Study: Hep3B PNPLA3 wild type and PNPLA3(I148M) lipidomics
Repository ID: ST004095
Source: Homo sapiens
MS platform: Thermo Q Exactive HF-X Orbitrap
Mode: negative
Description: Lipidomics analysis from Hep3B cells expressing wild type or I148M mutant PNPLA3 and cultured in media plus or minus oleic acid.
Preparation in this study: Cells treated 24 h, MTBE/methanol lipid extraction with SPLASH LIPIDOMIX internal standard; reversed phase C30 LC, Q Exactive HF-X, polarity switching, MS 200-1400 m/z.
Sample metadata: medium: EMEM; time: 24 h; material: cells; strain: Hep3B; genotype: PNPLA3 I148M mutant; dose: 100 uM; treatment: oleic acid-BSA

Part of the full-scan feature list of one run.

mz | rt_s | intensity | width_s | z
294.953 | 52 | 4.5e4 | 6 | -
289.108 | 53 | 2.3e5 | 12 | 1
218.103 | 53 | 1.1e5 | 8 | -
226.966 | 53 | 8.0e4 | 8 | -
588.898 | 53 | 7.3e4 | 10 | -
578.869 | 53 | 6.9e4 | 6 | -
319.118 | 53 | 6.0e4 | 11 | -
282.036 | 53 | 4.8e4 | 7 | -
219.878 | 53 | 4.6e4 | 12 | -
656.886 | 53 | 4.1e4 | 9 | -
248.902 | 54 | 1.6e5 | 10 | -
425.161 | 54 | 6.1e4 | 12 | -
395.150 | 55 | 1.7e5 | 8 | -
501.192 | 55 | 1.2e5 | 6 | 1
222.878 | 55 | 6.8e4 | 16 | -
531.202 | 55 | 6.1e4 | 11 | 1
637.244 | 55 | 5.3e4 | 9 | -
216.879 | 55 | 4.4e4 | 13 | -
457.165 | 56 | 2.4e5 | 4 | 1
341.095 | 56 | 2.2e5 | 5 | 1
242.943 | 56 | 2.0e5 | 15 | -
471.181 | 56 | 2.0e5 | 5 | 1
563.207 | 56 | 1.4e5 | 5 | 1
287.093 | 56 | 9.8e4 | 7 | -
577.223 | 56 | 8.7e4 | 7 | 1
394.166 | 56 | 7.6e4 | 8 | -
500.208 | 56 | 7.3e4 | 6 | -
607.233 | 56 | 6.0e4 | 7 | 1
553.179 | 56 | 5.6e4 | 6 | -
646.857 | 56 | 5.5e4 | 8 | -
427.154 | 56 | 5.2e4 | 9 | -
215.071 | 56 | 4.9e4 | 6 | -
321.113 | 56 | 4.8e4 | 7 | -
220.877 | 56 | 4.6e4 | 10 | -
381.134 | 56 | 4.3e4 | 7 | -
576.239 | 56 | 4.2e4 | 11 | -
335.129 | 57 | 3.8e5 | 7 | 1
333.113 | 57 | 3.5e5 | 9 | 1
447.135 | 57 | 3.3e5 | 5 | 1
365.139 | 57 | 2.7e5 | 8 | 1
229.087 | 57 | 2.3e5 | 8 | 1
211.076 | 57 | 2.2e5 | 7 | -
257.082 | 57 | 1.6e5 | 7 | 1
364.155 | 57 | 1.4e5 | 7 | 1
470.197 | 57 | 1.1e5 | 5 | 1
547.213 | 57 | 1.1e5 | 6 | -
545.197 | 57 | 1.1e5 | 8 | -
440.187 | 57 | 9.8e4 | 8 | -
314.112 | 57 | 7.9e4 | 6 | -
239.092 | 57 | 5.3e4 | 7 | -
606.250 | 57 | 5.2e4 | 9 | -
479.131 | 57 | 5.2e4 | 9 | -
393.134 | 57 | 5.2e4 | 8 | -
238.072 | 57 | 4.8e4 | 5 | -
258.113 | 57 | 4.8e4 | 8 | -
301.108 | 57 | 4.8e4 | 6 | -
479.148 | 57 | 4.7e4 | 6 | -
331.224 | 57 | 4.5e4 | 8 | -
843.279 | 57 | 4.1e4 | 11 | -
631.195 | 58 | 3.7e5 | 9 | 1
835.328 | 58 | 3.1e5 | 8 | 1
441.171 | 58 | 2.3e5 | 6 | 1
941.369 | 58 | 1.7e5 | 6 | 1
439.155 | 58 | 1.7e5 | 8 | 1
737.237 | 58 | 1.4e5 | 6 | 1
435.172 | 58 | 1.3e5 | 7 | -
211.097 | 58 | 1.2e5 | 8 | -
363.124 | 58 | 1.1e5 | 8 | -
543.073 | 58 | 9.9e4 | 6 | -
214.504 | 58 | 8.9e4 | 5 | -
449.121 | 58 | 8.5e4 | 9 | -
317.118 | 58 | 8.1e4 | 5 | -
653.253 | 58 | 7.4e4 | 6 | -
1047.411 | 58 | 7.2e4 | 8 | 1
262.075 | 58 | 6.6e4 | 20 | -
271.061 | 58 | 6.5e4 | 8 | -
241.087 | 58 | 5.9e4 | 11 | -
441.188 | 58 | 5.1e4 | 6 | -
215.128 | 58 | 5.0e4 | 8 | -
683.265 | 58 | 4.9e4 | 5 | -
396.153 | 58 | 4.7e4 | 8 | -
255.160 | 58 | 4.3e4 | 11 | -
377.139 | 58 | 4.0e4 | 9 | -
242.176 | 59 | 3.0e5 | 7 | 1
334.145 | 59 | 1.5e5 | 9 | -
922.481 | 59 | 6.9e4 | 9 | 1
271.098 | 59 | 6.2e4 | 8 | -
226.087 | 59 | 5.4e4 | 7 | -
241.010 | 59 | 4.8e4 | 7 | -
410.176 | 59 | 4.0e4 | 16 | -
214.500 | 59 | 9.0e4 | 12 | -
335.148 | 59 | 5.9e4 | 8 | -
304.109 | 59 | 5.3e4 | 6 | -
1153.453 | 59 | 4.2e4 | 9 | 1
425.140 | 59 | 4.2e4 | 16 | -
319.097 | 60 | 7.1e4 | 13 | 1
679.136 | 60 | 6.6e4 | 13 | -
255.066 | 60 | 6.5e4 | 13 | -
329.233 | 60 | 5.7e4 | 9 | -
399.070 | 60 | 5.6e4 | 6 | -
213.055 | 61 | 1.6e5 | 13 | -
295.155 | 61 | 1.2e5 | 7 | -
313.069 | 61 | 5.9e4 | 7 | -
743.149 | 61 | 4.4e4 | 12 | -
433.090 | 62 | 7.6e4 | 8 | -
447.106 | 62 | 7.0e4 | 12 | -
555.163 | 62 | 5.8e4 | 8 | -
433.140 | 64 | 2.3e5 | 7 | 1
271.016 | 64 | 1.4e5 | 15 | -
226.801 | 65 | 4.8e4 | 7 | -
423.163 | 66 | 1.2e5 | 8 | -
401.179 | 66 | 4.3e4 | 7 | -
224.803 | 67 | 6.1e4 | 13 | -
210.884 | 68 | 1.7e5 | 14 | -
212.881 | 68 | 1.3e5 | 12 | -
327.087 | 68 | 9.6e4 | 8 | 1
253.050 | 68 | 5.1e4 | 7 | -
407.169 | 68 | 4.5e4 | 8 | -
293.176 | 69 | 4.1e5 | 10 | 1
239.129 | 69 | 1.2e5 | 9 | -
236.141 | 69 | 7.7e4 | 9 | -
221.154 | 69 | 6.3e4 | 9 | -
278.140 | 69 | 5.2e4 | 18 | -
297.153 | 70 | 2.4e5 | 8 | 1
236.105 | 70 | 8.9e4 | 10 | -
269.082 | 70 | 5.8e4 | 8 | -
220.146 | 70 | 4.1e4 | 10 | -
242.082 | 73 | 3.0e5 | 8 | 1
356.075 | 73 | 8.4e4 | 7 | 1
387.286 | 74 | 1.5e5 | 8 | 1
309.174 | 75 | 4.0e5 | 7 | 1
308.075 | 75 | 8.7e4 | 8 | 1
599.344 | 76 | 5.3e4 | 12 | -
293.140 | 79 | 1.5e5 | 11 | 1
421.227 | 79 | 7.0e4 | 8 | 1
353.200 | 80 | 2.0e5 | 8 | 1
433.140 | 80 | 1.6e5 | 6 | 1
502.149 | 80 | 7.3e4 | 12 | 1
208.097 | 80 | 4.4e4 | 9 | -
397.226 | 83 | 1.0e5 | 9 | 1
388.155 | 85 | 1.4e5 | 12 | 1
280.155 | 85 | 1.0e5 | 11 | 1
441.253 | 85 | 5.0e4 | 9 | 1
315.254 | 88 | 7.7e4 | 17 | -
325.184 | 89 | 3.5e5 | 14 | 1
233.154 | 91 | 6.4e4 | 10 | 1
498.263 | 94 | 8.3e4 | 7 | 1
312.172 | 95 | 7.7e4 | 10 | -
555.273 | 95 | 3.8e5 | 7 | 1
481.257 | 95 | 7.9e4 | 8 | 1
378.286 | 97 | 4.1e4 | 8 | 1
353.200 | 97 | 2.8e5 | 7 | 1
421.227 | 97 | 7.6e4 | 7 | 1
221.154 | 97 | 5.5e4 | 11 | 1
415.318 | 97 | 4.7e4 | 11 | 1
346.145 | 98 | 6.1e4 | 12 | 1
397.226 | 102 | 1.6e5 | 7 | 1
433.181 | 102 | 7.4e4 | 13 | 1
507.273 | 103 | 4.1e4 | 12 | 1
512.299 | 104 | 1.4e5 | 9 | 1
441.253 | 104 | 9.0e4 | 7 | 1
391.285 | 105 | 8.5e4 | 13 | 1
612.331 | 106 | 6.9e4 | 10 | 1
485.279 | 106 | 4.7e4 | 7 | 1
524.278 | 109 | 3.8e5 | 7 | 1
405.186 | 109 | 5.1e4 | 13 | -
250.145 | 111 | 1.6e5 | 11 | 1
588.331 | 113 | 1.4e5 | 12 | 1
297.243 | 113 | 4.5e4 | 26 | 1
564.331 | 114 | 9.8e4 | 18 | 1
478.294 | 114 | 7.6e4 | 10 | 1
450.263 | 115 | 1.0e5 | 13 | 1
552.273 | 116 | 8.2e4 | 7 | 1
476.278 | 117 | 8.6e4 | 7 | 1
526.294 | 120 | 5.4e4 | 7 | 1
528.273 | 122 | 7.5e4 | 7 | 1
597.305 | 122 | 4.7e4 | 6 | 1
483.273 | 124 | 1.2e5 | 7 | 1
526.315 | 125 | 1.7e5 | 9 | 1
378.153 | 126 | 1.2e5 | 18 | -
337.206 | 128 | 1.6e5 | 7 | 1
265.164 | 131 | 7.2e4 | 17 | -
597.305 | 131 | 4.6e4 | 7 | -
502.294 | 133 | 4.7e4 | 6 | 1
552.331 | 134 | 6.5e4 | 10 | 1
590.347 | 138 | 5.8e4 | 14 | 1
381.232 | 141 | 1.0e5 | 8 | 1
699.381 | 146 | 1.2e5 | 8 | 1
210.969 | 147 | 6.6e4 | 103 | -
473.282 | 148 | 3.3e5 | 7 | 1
425.258 | 148 | 9.8e4 | 6 | -
444.333 | 148 | 4.3e4 | 8 | -
297.059 | 149 | 4.4e4 | 18 | -
278.176 | 151 | 4.1e4 | 14 | -
430.069 | 152 | 4.9e4 | 10 | -
540.561 | 153 | 4.7e4 | 11 | -
1035.663 | 153 | 4.3e4 | 8 | -
608.318 | 154 | 2.3e5 | 9 | 1
676.305 | 154 | 6.2e4 | 9 | -
540.102 | 154 | 4.9e4 | 10 | -
670.289 | 154 | 4.6e4 | 10 | -
264.934 | 155 | 5.1e4 | 27 | -
344.979 | 155 | 5.1e4 | 27 | -
299.919 | 156 | 1.7e5 | 22 | -
376.068 | 156 | 5.4e4 | 22 | -
295.228 | 156 | 4.7e4 | 30 | -
233.930 | 156 | 4.3e4 | 30 | -
520.266 | 157 | 8.3e4 | 5 | -
255.233 | 157 | 8.2e4 | 16 | -
257.212 | 157 | 5.1e4 | 5 | -
265.148 | 157 | 4.5e4 | 15 | -
242.994 | 157 | 4.2e4 | 12 | -
321.210 | 158 | 1.3e5 | 5 | -
271.016 | 159 | 2.0e5 | 34 | -
515.263 | 159 | 1.9e5 | 13 | 1
447.275 | 159 | 1.3e5 | 9 | 1
437.246 | 159 | 6.4e4 | 8 | -
709.365 | 159 | 6.7e4 | 9 | -
348.954 | 159 | 5.6e4 | 28 | -
280.983 | 159 | 4.4e4 | 21 | -
315.254 | 159 | 4.2e4 | 6 | -
212.979 | 160 | 3.2e5 | 25 | -
275.076 | 160 | 8.8e4 | 46 | -
401.082 | 160 | 5.0e4 | 32 | -
1101.782 | 160 | 4.2e4 | 8 | 1
641.377 | 161 | 2.4e5 | 11 | -
300.096 | 161 | 2.1e5 | 173 | -
441.247 | 161 | 9.6e4 | 11 | -
214.498 | 162 | 1.1e5 | 16 | -
512.363 | 162 | 8.6e4 | 9 | -
359.071 | 162 | 6.7e4 | 14 | -
573.639 | 162 | 5.3e4 | 9 | -
373.260 | 162 | 5.1e4 | 16 | -
387.103 | 162 | 4.9e4 | 23 | -
573.130 | 162 | 4.6e4 | 8 | -
249.964 | 163 | 1.5e5 | 27 | -
207.088 | 163 | 6.6e4 | 11 | -
703.348 | 163 | 4.6e4 | 7 | -
302.828 | 163 | 4.1e4 | 23 | -
576.399 | 164 | 1.4e5 | 11 | -
642.381 | 164 | 9.2e4 | 12 | -
288.293 | 164 | 8.5e4 | 7 | -
492.266 | 164 | 7.1e4 | 11 | -
256.955 | 164 | 4.9e4 | 30 | -
1006.686 | 164 | 4.8e4 | 7 | -
553.325 | 165 | 1.4e5 | 7 | 1
634.334 | 165 | 8.8e4 | 14 | -
407.169 | 165 | 5.0e4 | 10 | -
311.223 | 165 | 5.0e4 | 15 | -
242.995 | 165 | 4.8e4 | 10 | -
384.935 | 166 | 1.5e5 | 31 | -
423.275 | 166 | 1.2e5 | 13 | -
281.249 | 166 | 6.5e4 | 10 | -
569.355 | 166 | 6.0e4 | 13 | -
232.986 | 167 | 2.5e5 | 27 | -
546.282 | 167 | 1.1e5 | 6 | -
491.262 | 169 | 2.3e5 | 12 | -
368.961 | 169 | 4.4e4 | 26 | -
413.246 | 170 | 4.4e4 | 11 | -
301.217 | 175 | 9.6e4 | 10 | 1
339.233 | 177 | 5.9e4 | 12 | -
467.263 | 178 | 5.1e4 | 14 | 1
524.336 | 181 | 1.8e5 | 12 | 1
436.283 | 185 | 1.8e5 | 8 | 1
599.320 | 186 | 2.1e5 | 6 | 1
526.352 | 189 | 1.2e5 | 11 | 1
438.299 | 191 | 5.3e4 | 7 | 1
494.325 | 191 | 4.9e4 | 12 | 1
271.228 | 193 | 1.4e5 | 7 | 1
466.294 | 194 | 1.7e5 | 7 | 1
462.299 | 195 | 6.0e4 | 9 | 1
537.320 | 195 | 4.7e4 | 9 | 1
552.367 | 197 | 4.3e4 | 16 | 1
580.362 | 199 | 4.4e4 | 15 | 1
327.233 | 208 | 1.8e5 | 12 | 1
297.243 | 209 | 7.9e4 | 8 | 1
316.948 | 219 | 7.5e4 | 20 | -
353.143 | 219 | 6.2e4 | 14 | -
348.954 | 220 | 4.1e4 | 21 | -
520.910 | 222 | 4.3e4 | 21 | -
300.975 | 223 | 4.7e4 | 15 | -
384.935 | 225 | 3.4e5 | 22 | 1
303.233 | 225 | 3.0e5 | 11 | 1
253.217 | 225 | 2.0e5 | 12 | 1
271.016 | 225 | 1.8e5 | 27 | -
368.961 | 225 | 9.3e4 | 23 | -
443.263 | 227 | 7.2e4 | 15 | 1
694.430 | 228 | 1.3e5 | 26 | 1
375.275 | 228 | 1.0e5 | 8 | 1
721.449 | 233 | 5.2e4 | 23 | -
212.979 | 235 | 3.6e5 | 34 | -
720.446 | 235 | 1.5e5 | 20 | -
513.285 | 235 | 5.1e4 | 14 | -
636.350 | 236 | 2.3e5 | 12 | -
568.309 | 236 | 6.2e4 | 7 | -
704.337 | 237 | 8.1e4 | 11 | -
568.620 | 237 | 4.2e4 | 12 | -
344.979 | 238 | 6.3e4 | 32 | -
1091.726 | 238 | 5.8e4 | 8 | -
698.319 | 238 | 5.3e4 | 12 | -
407.169 | 238 | 5.0e4 | 22 | -
329.249 | 239 | 1.5e5 | 7 | -
264.934 | 239 | 8.9e4 | 32 | -
214.496 | 239 | 8.2e4 | 17 | -
207.088 | 239 | 5.5e4 | 29 | -
772.324 | 239 | 4.6e4 | 11 | -
452.922 | 239 | 4.6e4 | 6 | -
285.207 | 239 | 4.2e4 | 15 | -
456.286 | 239 | 4.1e4 | 13 | -
1003.673 | 240 | 7.6e4 | 6 | -
637.353 | 240 | 7.5e4 | 14 | -
233.930 | 240 | 4.9e4 | 11 | -
231.985 | 240 | 4.8e4 | 26 | -
500.208 | 240 | 4.6e4 | 14 | -
239.092 | 240 | 4.2e4 | 21 | -
719.565 | 241 | 2.3e5 | 6 | 1
293.176 | 241 | 2.2e5 | 10 | 1
391.262 | 241 | 1.9e5 | 6 | 1
429.282 | 241 | 1.8e5 | 6 | 1
473.282 | 241 | 1.3e5 | 6 | 1
283.264 | 241 | 8.9e4 | 6 | -
632.394 | 241 | 7.9e4 | 20 | -
481.331 | 241 | 6.2e4 | 13 | -
455.319 | 241 | 5.3e4 | 6 | -
221.154 | 241 | 4.9e4 | 13 | -
236.105 | 241 | 4.7e4 | 14 | -
616.284 | 241 | 4.6e4 | 7 | -
635.526 | 241 | 4.6e4 | 6 | -
548.297 | 242 | 1.9e5 | 7 | 1
279.233 | 242 | 1.5e5 | 7 | 1
455.282 | 242 | 1.3e5 | 15 | -
280.983 | 242 | 4.4e4 | 29 | -
299.259 | 242 | 4.1e4 | 16 | -
262.075 | 243 | 5.3e4 | 31 | -
534.357 | 243 | 4.8e4 | 14 | 1
610.267 | 243 | 4.1e4 | 7 | -
214.493 | 244 | 6.1e4 | 6 | -
348.954 | 245 | 5.1e4 | 16 | -
210.969 | 251 | 5.3e4 | 63 | -
828.406 | 258 | 7.0e4 | 16 | 1
552.367 | 285 | 6.0e4 | 18 | 1
464.314 | 286 | 2.6e5 | 9 | 1
554.383 | 294 | 5.6e4 | 17 | -
299.259 | 295 | 7.4e4 | 9 | 1
466.331 | 295 | 4.8e4 | 12 | 1
222.878 | 295 | 4.6e4 | 69 | -
582.378 | 296 | 1.0e5 | 14 | 1
494.325 | 298 | 5.2e4 | 8 | 1
635.416 | 308 | 8.3e4 | 9 | 1
400.156 | 310 | 4.4e4 | 14 | -
355.158 | 315 | 1.2e5 | 13 | -
255.233 | 315 | 3.2e5 | 5 | 1
285.207 | 315 | 4.3e4 | 20 | -
371.153 | 316 | 6.1e4 | 6 | -
207.088 | 317 | 8.4e4 | 19 | -
758.588 | 317 | 6.4e4 | 18 | 1
211.097 | 317 | 4.9e4 | 16 | -
239.092 | 318 | 5.6e4 | 18 | -
333.095 | 318 | 4.6e4 | 17 | -
473.282 | 319 | 2.0e5 | 16 | -
839.619 | 319 | 1.5e5 | 18 | 1
368.961 | 319 | 1.2e5 | 26 | -
829.592 | 319 | 8.2e4 | 17 | 1
294.179 | 319 | 8.0e4 | 5 | -
533.144 | 319 | 6.0e4 | 14 | -
269.212 | 319 | 5.8e4 | 15 | -
227.092 | 319 | 4.3e4 | 18 | -
816.607 | 320 | 1.4e5 | 16 | -
766.621 | 320 | 6.8e4 | 16 | 1
527.338 | 320 | 5.6e4 | 9 | -
744.598 | 321 | 1.4e5 | 15 | -
650.868 | 321 | 7.6e4 | 15 | -
566.906 | 321 | 6.9e4 | 15 | -
249.034 | 321 | 5.7e4 | 16 | -
215.129 | 321 | 5.6e4 | 21 | -
329.233 | 321 | 5.3e4 | 15 | -
298.957 | 321 | 5.1e4 | 16 | -
602.875 | 321 | 4.6e4 | 8 | -
210.884 | 322 | 8.9e4 | 20 | -
409.311 | 322 | 8.2e4 | 18 | -
400.909 | 322 | 6.7e4 | 16 | -
297.243 | 322 | 5.9e4 | 17 | -
811.582 | 323 | 2.2e5 | 23 | 1
411.206 | 323 | 6.2e4 | 14 | -
271.016 | 324 | 3.6e5 | 17 | -
440.888 | 324 | 1.6e5 | 14 | -
242.176 | 324 | 5.6e4 | 14 | -
231.985 | 324 | 5.0e4 | 15 | -
628.873 | 324 | 4.2e4 | 10 | -
316.948 | 324 | 3.9e5 | 16 | -
424.911 | 324 | 9.0e4 | 10 | -
534.888 | 324 | 7.4e4 | 14 | -
517.148 | 324 | 7.1e4 | 10 | -
344.979 | 324 | 6.3e4 | 28 | -
486.997 | 324 | 6.2e4 | 18 | -
315.254 | 324 | 6.1e4 | 16 | -
242.994 | 324 | 5.3e4 | 10 | -
271.228 | 324 | 5.0e4 | 17 | -
414.889 | 324 | 4.2e4 | 11 | -
310.931 | 325 | 3.0e5 | 11 | -
